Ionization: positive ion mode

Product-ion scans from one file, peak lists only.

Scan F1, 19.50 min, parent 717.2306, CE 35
# MZ|relative abundance
272.1604|70
678.4958|276
678.6383|702
678.7809|999
678.9236|924
679.0665|675
679.2092|398
679.3521|178
679.4955|67
688.6433|221
688.7861|599
688.9288|746
689.0716|668
689.2144|489
689.3572|279
689.5005|147
689.6432|46

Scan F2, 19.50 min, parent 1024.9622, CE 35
# MZ|relative abundance
580.2611|152
743.8346|228
744.3358|168
750.8136|116
792.3414|168
798.3806|126
811.3688|127
818.8450|261
819.3465|224
825.3654|313
825.8671|254
827.8505|598
828.3521|513
828.8538|195
842.3932|592
843.3963|267
870.8929|202
871.3938|216
871.8981|198
879.8982|753
880.4040|636
880.9009|251
884.8904|372
885.3918|349
885.8916|137
893.8957|999
894.3969|942
894.8981|432
896.3815|295
897.3839|115
967.4552|316
968.4585|144
995.4506|768
996.4533|357
1006.9537|122
1007.4527|133

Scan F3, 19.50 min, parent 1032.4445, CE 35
# MZ|relative abundance
751.8217|45
760.3332|114
760.8347|95
792.3403|47
813.3374|70
813.8393|68
835.3319|68
835.8353|142
836.3373|98
887.3820|49
887.8840|158
888.3870|267
888.8888|216
889.3906|86
901.3784|93
901.8803|190
902.3822|128
902.8829|93
936.4115|123
936.9122|159
937.4142|92
982.4179|177
982.9197|219
983.4231|216
984.4308|45
988.4539|67
988.9475|113
989.4341|94
1001.4441|79
1001.9450|110
1002.4445|65
1010.4491|755
1010.9504|999
1011.4472|756
1011.9515|138
1012.4168|65

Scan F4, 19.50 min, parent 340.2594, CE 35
# MZ|relative abundance
182.1539|31
209.1650|58
210.1488|381
211.1523|42
227.1755|257
228.1595|64
267.7226|43
276.7281|999
277.2289|311
277.7304|37
322.2491|35
326.2806|35
331.2544|259
331.7560|99

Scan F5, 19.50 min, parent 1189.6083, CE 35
# MZ|relative abundance
911.5214|30
912.0224|28
933.0236|20
933.5252|21
959.5387|20
960.0312|196
960.5315|194
961.0323|87
968.5438|479
969.0430|618
969.5430|284
970.0439|51
1017.5586|40
1018.0595|42
1066.0717|218
1066.5717|310
1067.0723|159
1067.5735|33
1074.5834|523
1075.0833|999
1075.5822|549
1076.0826|119
1123.5842|33
1124.0847|38
1124.5854|21
1132.0962|64
1132.5962|100
1133.0962|70
1133.5951|22

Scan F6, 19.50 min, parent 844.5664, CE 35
# MZ|relative abundance
416.2251|42
655.3177|46
655.8197|40
697.3346|62
751.3586|55
751.5582|46
751.7583|35
762.7018|50
763.0359|58
763.3697|60
764.3434|55
797.8814|53
798.1313|46
798.3799|38
800.3819|56
800.5461|106
800.7161|83
800.8797|83
801.0495|42
803.2152|225
803.3816|628
803.5482|907
803.7144|999
803.8811|760
804.0479|522
804.2146|281
804.3809|110
811.1884|57
811.3878|61
819.4029|56
819.7376|74
820.0716|43
823.1425|55
823.3929|146
823.6436|111
823.8942|73

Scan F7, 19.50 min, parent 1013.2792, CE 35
# MZ|relative abundance
963.6612|269
963.8580|723
964.0565|999
964.2549|931
964.4537|702
964.6530|416
964.8514|185
965.0513|79

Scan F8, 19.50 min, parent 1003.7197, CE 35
# MZ|relative abundance
946.0889|48
946.2872|91
946.4870|110
946.6865|96
946.8871|65
947.0869|40
949.4946|261
949.6923|712
949.8912|999
950.0898|928
950.2887|640
950.4882|368
950.6880|177
950.8886|67
960.4939|39
960.6931|50
960.8913|30
961.0918|27
963.7025|111
963.8991|296
964.0979|423
964.2968|411
964.4962|298
964.6954|171
964.8957|81

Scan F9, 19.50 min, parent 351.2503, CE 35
# MZ|relative abundance
209.1645|67
210.1486|61
287.7184|65
288.2203|22
292.6924|69
293.1944|23
333.2342|21
342.2441|999
342.7456|348
343.2457|41

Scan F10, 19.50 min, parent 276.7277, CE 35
# MZ|relative abundance
100.1119|46
111.0439|22
128.0704|26
182.1538|53
210.1488|723
211.1522|80
213.1778|107
218.1699|25
227.1754|999
228.1781|24
252.8729|27
267.7226|47

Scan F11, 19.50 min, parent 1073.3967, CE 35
# MZ|relative abundance
558.3376|284
559.3407|78
1015.2089|108
1015.3754|95
1017.7141|117
1017.8792|198
1018.0458|382
1018.2124|344
1018.3780|248
1018.5454|156
1025.5461|106
1025.7090|205
1025.8755|143
1026.0446|243
1026.2084|140
1026.3745|84
1028.2133|85
1028.3805|469
1028.5468|832
1028.7115|999
1028.8760|952
1029.0417|687
1029.2074|409
1029.3749|228
1029.5430|163
1029.7122|137
1029.8802|125
1030.0477|105
1030.2150|83
1037.7125|79
1040.2166|126
1040.3823|219
1040.5499|290
1040.7158|257
1040.8826|190
1041.0493|114

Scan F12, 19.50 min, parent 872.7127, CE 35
# MZ|relative abundance
706.3407|84
751.3829|123
751.6332|185
751.8848|160
752.1350|76
755.6391|77
755.8892|117
756.1403|95
776.6481|63
783.3967|165
783.6475|277
783.8980|256
784.1482|141
784.3994|63
807.9188|78
808.1724|95
808.4245|89
808.6747|54
811.6701|64
811.9174|257
812.1673|374
812.4188|325
812.6703|203
816.1719|529
816.4216|999
816.6713|941
816.9212|622
817.1713|260
817.4213|65
839.9396|90
840.1888|169
840.4396|188
840.6897|119
840.9408|65
853.1148|108
853.4486|75

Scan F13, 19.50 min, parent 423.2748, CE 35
# MZ|relative abundance
401.2088|46
405.1885|43
406.2481|194
406.7499|129
407.2509|54
414.7613|999
415.2630|280
415.7641|23

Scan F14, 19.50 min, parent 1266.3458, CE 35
# MZ|relative abundance
1200.3187|38
1200.5648|35
1200.8157|21
1204.3254|269
1204.5677|734
1204.8181|999
1205.0687|988
1205.3187|700
1205.5632|369
1205.8088|122

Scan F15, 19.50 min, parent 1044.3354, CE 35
# MZ|relative abundance
899.5068|691
899.8398|999
900.1734|754
900.5073|390
999.3026|398
999.5512|460
999.8051|325
1006.9324|216
1011.7379|207
1011.9362|347
1012.1345|361
1012.3335|336
1012.5312|224
1015.1454|206
1015.3410|551
1015.5386|801
1015.7379|846
1015.9366|675
1016.1332|447
1016.3316|286
1018.9407|366
1019.1391|497
1019.3355|539
1019.5390|618
1019.7371|398
1019.9317|317
1024.5374|308
1024.7332|438
1024.9333|498
1025.1316|424
1025.3298|298
1028.1373|385
1028.3345|525
1028.5367|522
1028.7299|334
1028.9309|195

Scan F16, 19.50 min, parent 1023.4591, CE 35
# MZ|relative abundance
344.1817|43
385.1355|36
457.2657|103
471.1833|24
532.2040|50
646.2461|31
647.2308|65
664.2573|999
665.2598|259
666.2624|32
777.3412|198
778.3443|64
812.4145|36
927.4420|94
928.4445|37

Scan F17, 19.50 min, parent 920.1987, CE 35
# MZ|relative abundance
558.3361|83
872.4641|57
872.6077|99
872.7504|104
872.8934|96
873.0370|75
873.1747|50
879.1763|61
879.3192|91
879.4624|112
879.6053|74
879.7485|65
879.8912|47
881.4647|155
881.6083|471
881.7510|846
881.8932|999
882.0352|923
882.1775|670
882.3205|415
882.4636|229
882.6069|136
882.7520|90
882.8958|68
883.0393|48
889.4660|50
889.7518|44
891.6118|52
891.7547|195
891.8978|374
892.0408|445
892.1834|396
892.3263|308
892.4692|188
892.6125|101
892.7556|59

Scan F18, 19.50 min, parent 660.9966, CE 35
# MZ|relative abundance
187.1074|45
215.1026|59
245.0769|380
263.0872|253
376.1714|59
436.3155|83
442.1930|66
452.3601|107
535.9416|118
536.2757|80
562.3956|81
567.6334|274
567.9669|257
568.3003|153
573.2893|76
573.6363|277
573.9708|302
574.3039|132
594.3186|47
604.9745|50
606.8205|52
607.3237|52
610.6460|296
610.9800|350
611.3122|238
611.6474|93
616.6503|751
616.9849|999
617.3185|420
617.6518|59
634.5778|40
643.4901|120
648.2821|81
648.9912|135
649.3245|178
649.6569|108

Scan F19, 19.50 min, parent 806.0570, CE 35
# MZ|relative abundance
620.3235|141
620.6580|140
644.0029|207
644.3370|213
671.0117|125
708.6932|187
709.0243|395
709.3573|340
709.6908|183
714.6965|859
715.0304|999
715.3642|574
715.6983|237
723.6978|241
724.0312|260
724.3650|141
729.3719|699
729.7058|857
730.0396|521
730.3737|222
762.0393|257
762.3730|302
762.7072|186
767.7138|166
768.0471|281
768.3806|242
768.7142|116
785.3774|170
785.7099|295
786.0430|240
786.3766|132
791.3812|281
791.7151|380
792.0493|225
794.3785|173
794.7117|178

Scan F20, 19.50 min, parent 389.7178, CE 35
# MZ|relative abundance
365.7178|32
366.2189|24
366.7149|999
367.2160|412
367.7173|59
372.2314|23

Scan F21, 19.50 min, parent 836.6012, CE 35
# MZ|relative abundance
788.7411|30
788.9075|39
789.0753|38
789.2420|25
791.4117|205
791.5778|665
791.7441|999
791.9099|939
792.0761|662
792.2425|381
792.4093|176
792.5760|75
792.7430|25
800.5795|26
800.7457|22
800.9129|20
803.2498|165
803.4163|420
803.5826|577
803.7489|550
803.9154|382
804.0818|221
804.2486|110
804.4158|36

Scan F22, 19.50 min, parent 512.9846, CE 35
# MZ|relative abundance
263.1377|999
264.1412|126
301.1286|66
353.1700|83
372.1671|65
421.7004|128
422.2024|65
439.5354|264
439.8701|128
440.2048|67
442.8648|113
443.1997|156
448.6945|556
448.8673|516
449.1990|560
449.5353|83
449.6974|101
471.7147|85
471.9651|64
472.5469|251
472.8809|219
473.2148|105
476.2171|360
476.4681|421
476.7183|203
476.9697|90
496.2257|125
496.5609|107
496.9808|103
497.2313|77
497.4805|62
498.2280|144
498.7305|76
501.4828|345
501.7339|470
501.9839|244

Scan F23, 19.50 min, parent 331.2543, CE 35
# MZ|relative abundance
100.1123|32
111.0441|22
145.0496|31
153.1275|36
182.1540|75
209.1649|515
210.1489|862
211.1524|185
218.1701|65
226.1914|524
227.1756|69
227.1950|103
228.1594|94
255.1591|73
267.7049|38
267.7223|284
268.2130|67
268.2247|104
268.7145|61
272.6964|37
273.1699|58
276.7267|22
277.2196|22
281.2099|55
281.7015|784
282.2033|433
282.7047|67
309.2563|65
309.7611|30
322.2488|999
322.7503|724
323.2135|23
323.2518|123
325.2960|40
326.2800|709
327.2834|126

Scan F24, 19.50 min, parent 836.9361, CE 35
# MZ|relative abundance
416.2628|22
789.0738|45
791.4099|289
791.5769|737
791.7438|990
791.9101|999
792.0768|554
792.2437|357
792.4104|152
792.5798|72
792.7440|22
800.4072|26
800.5805|31
800.7446|27
800.9099|33
801.0779|31
803.2495|150
803.4161|488
803.5832|628
803.7498|557
803.9167|373
804.0830|184
804.2497|120
804.4166|34

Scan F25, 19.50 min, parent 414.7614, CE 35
# MZ|relative abundance
133.0858|57
177.1121|69
199.1252|54
221.1382|118
243.1513|77
265.1645|42
301.1408|80
302.1441|161
309.1908|20
336.1201|30
353.2161|26
359.2325|28
362.2224|25
366.7146|49
392.1406|33
397.2416|23
397.2949|36
406.2481|999
406.7497|253
407.2515|26

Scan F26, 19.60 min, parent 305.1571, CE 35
# MZ|relative abundance
166.0860|55
175.0340|146
176.0657|102
180.1019|99
186.1125|169
198.1850|156
199.1881|42
203.0698|78
217.1065|53
217.1198|46
221.1530|51
236.9069|63
240.1956|236
241.1981|62
242.1747|204
244.1621|334
245.1646|999
246.1671|99
247.0942|54
248.0649|51
261.1308|87
265.0383|59
268.1902|67
269.2259|51
275.1252|111
276.8970|93
281.8740|99
283.0482|150
283.0852|64
286.1290|42
287.1259|286
287.1628|235
287.2009|75
287.2366|133
288.0860|67
305.1570|165

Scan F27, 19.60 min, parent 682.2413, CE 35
# MZ|relative abundance
434.1446|109
482.6518|135
483.1519|62
491.6585|96
492.1594|36
497.1984|69
542.1880|157
542.6893|72
548.6797|163
549.1813|67
556.1854|248
556.6863|124
565.1909|43
607.2107|82
607.7121|39
615.7220|672
616.2231|369
616.7237|55
620.7140|46
621.2081|87
621.7076|50
629.7195|999
630.2199|580
630.7197|108
638.7247|597
639.2262|317
639.7281|47
649.1890|79
658.7237|32
659.7312|36
664.2301|75
664.7243|214
665.2234|134
673.2356|560
673.7308|562
674.2299|169

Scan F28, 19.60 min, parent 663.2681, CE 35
# MZ|relative abundance
235.1075|43
253.1180|318
254.1212|33
352.1651|22
382.1731|97
400.1863|23
439.1971|86
457.2080|83
497.1987|126
520.7015|43
523.2144|40
529.7071|21
537.2120|190
537.7135|88
568.2402|56
586.2506|108
587.2538|28
596.7484|99
597.2502|62
601.7409|60
602.2362|103
602.7356|57
610.7463|999
611.2470|881
611.7484|204
636.7450|48
637.2417|46
637.7401|21
640.7614|22
645.2570|157
645.7510|377
646.2505|222
646.7493|55
654.2616|36

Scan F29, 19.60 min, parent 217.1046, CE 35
# MZ|relative abundance
80.9473|66
126.0909|169
155.0700|46
171.1165|40
173.0791|23
175.1115|42
176.9717|611
189.0907|90
189.1275|22
194.9823|999
198.1122|475
199.0751|77
199.1125|55
199.1481|44
200.1280|136
208.0140|796

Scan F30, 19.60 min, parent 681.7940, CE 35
# MZ|relative abundance
238.0808|92
256.0914|61
271.1390|84
289.1495|412
295.1027|128
313.1127|49
354.1757|77
382.1707|58
400.1818|139
418.1923|536
419.1950|84
424.1453|168
442.1558|434
443.1588|75
471.2191|102
489.2294|999
490.2325|182
499.1778|81
596.1936|111
602.3137|423
603.3167|109
614.2035|294
614.7494|59
615.2069|65
615.7217|91
616.2221|66
623.2539|153
623.7548|68
629.7185|208
630.2182|71
638.7243|112
663.5048|244
663.7821|155
664.2833|103
673.2353|121
673.7306|94

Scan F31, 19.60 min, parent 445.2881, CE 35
# MZ|relative abundance
295.6902|24
428.2612|616
428.7627|209
429.2641|87
436.7744|999
437.2760|501
437.7771|39

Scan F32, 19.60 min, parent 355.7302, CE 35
# MZ|relative abundance
103.0749|141
133.0854|261
147.1011|331
155.0985|72
165.1117|37
177.1117|297
184.1197|24
191.1274|43
195.1223|24
199.1249|363
206.1327|47
209.1380|39
215.1475|31
221.1380|576
230.1526|26
235.1536|22
237.1606|26
243.1511|307
265.1642|143
279.1799|26
285.0091|44
287.1775|25
303.1903|42
309.1905|93
311.2942|29
311.7037|59
323.2056|43
325.2034|25
327.2009|30
331.9160|21
333.7171|115
334.2188|31
347.2167|999
347.6527|37
347.7183|108
353.2173|23

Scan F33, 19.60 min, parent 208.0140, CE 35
# MZ|relative abundance
148.9771|10
165.9909|7
184.0014|25
184.9093|7
184.9691|8
185.9873|13
190.0036|67
208.0140|999

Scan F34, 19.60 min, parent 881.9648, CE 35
# MZ|relative abundance
345.2131|91
473.2708|100
473.3073|347
558.2402|125
560.3395|194
617.3610|695
618.3639|175
620.3393|202
671.3241|316
672.3270|95
709.8611|197
710.3624|163
730.4450|526
731.4482|166
748.3984|144
752.4040|123
757.3971|114
766.4030|287
766.9035|289
767.4029|113
799.3828|439
805.9075|95
809.4279|113
814.4195|249
814.9164|387
815.4155|235
817.4784|552
818.4812|195
823.4244|741
823.9238|999
824.4229|507
824.9190|91
863.9528|154
864.4473|452
864.9474|328
865.4475|116

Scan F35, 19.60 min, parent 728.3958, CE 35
# MZ|relative abundance
379.2013|989
379.7028|400
487.2985|637
624.5851|327
624.8359|592
625.0862|362
634.3667|933
635.3700|323
651.8675|416
652.3452|575
652.5953|595
652.8435|383
656.6007|323
656.8506|568
657.1011|469
670.1048|461
670.3558|460
670.6081|438
674.3592|507
674.6099|736
674.8694|770
675.1272|722
675.3791|654
675.6307|368
693.1782|510
693.3781|520
705.4039|993
706.6258|380
706.8772|576
707.3824|445
708.4092|999
708.9106|807
709.4092|330
709.7155|436
709.8781|453
710.0501|378

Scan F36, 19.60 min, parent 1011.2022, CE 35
# MZ|relative abundance
798.4120|680
800.0956|414
805.7647|387
806.0990|485
848.4630|500
848.7967|684
849.1312|505
886.4949|477
898.2789|438
898.4797|459
924.4950|830
925.1699|539
930.3325|388
930.4980|445
943.6742|499
943.8409|576
944.0074|632
944.1741|425
946.5067|428
946.6758|637
946.8432|795
947.0105|642
947.1769|453
965.3478|422
965.5148|428
968.0160|435
968.1839|764
968.3500|742
968.5176|703
968.6847|528
987.5141|999
988.0146|995
988.5167|576
989.6908|447
989.8572|546
990.0249|476

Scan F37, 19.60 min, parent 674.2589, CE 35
# MZ|relative abundance
235.1073|69
253.1178|699
254.1211|62
382.1727|147
404.1536|80
439.1973|74
457.2083|114
479.1896|206
497.1989|193
534.2031|213
534.7045|102
540.6963|119
541.1967|64
548.2010|374
548.7029|180
549.1956|56
586.2483|115
607.7368|296
608.2353|346
608.7342|78
611.2427|56
612.7297|74
613.2250|131
613.7223|86
621.7343|999
622.2359|668
622.7337|205
630.7358|60
633.2188|64
656.2447|113
656.7402|345
657.2388|276
657.7335|102
665.2516|647
665.7507|358
666.2472|69

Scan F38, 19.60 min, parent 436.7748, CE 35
# MZ|relative abundance
133.0848|53
177.1111|104
199.1244|94
221.1375|175
243.1507|131
265.1638|77
309.1902|27
353.2164|27
384.2353|50
384.7366|29
406.2480|53
414.7616|27
428.2611|999
428.7628|239

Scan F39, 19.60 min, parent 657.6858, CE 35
# MZ|relative abundance
178.2311|131
261.1595|75
274.0909|194
292.1006|50
316.1646|999
317.1686|213
334.1754|374
366.1382|142
372.2795|31
419.2643|399
425.0820|33
429.2480|50
447.2585|500
449.2088|28
498.2771|224
512.8180|30
516.2818|79
545.1267|31
562.8007|106
563.3028|68
568.6614|29
587.3197|74
589.6504|138
589.9826|340
590.3167|102
595.6517|825
595.9856|974
596.3197|366
627.3212|212
627.8237|346
627.9923|77
638.4737|30
646.0116|316
646.3421|112
649.8399|64
650.0908|36

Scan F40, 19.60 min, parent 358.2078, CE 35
# MZ|relative abundance
103.0739|127
133.0847|419
144.0756|129
147.1005|316
151.0834|137
166.0889|264
173.0967|305
177.1111|196
187.0933|56
188.1020|599
195.1099|587
210.1153|945
217.1231|925
221.1375|61
231.1197|42
232.1286|999
237.1430|44
239.1363|769
254.1418|635
261.1496|724
276.1551|189
283.1629|98
299.1243|76
301.0270|224
312.0433|115
312.2976|45
314.1813|168
314.6829|54
327.2006|51
336.1944|323
336.6966|68
341.1126|74
341.2210|104
348.7206|113
349.2212|65
350.2271|493
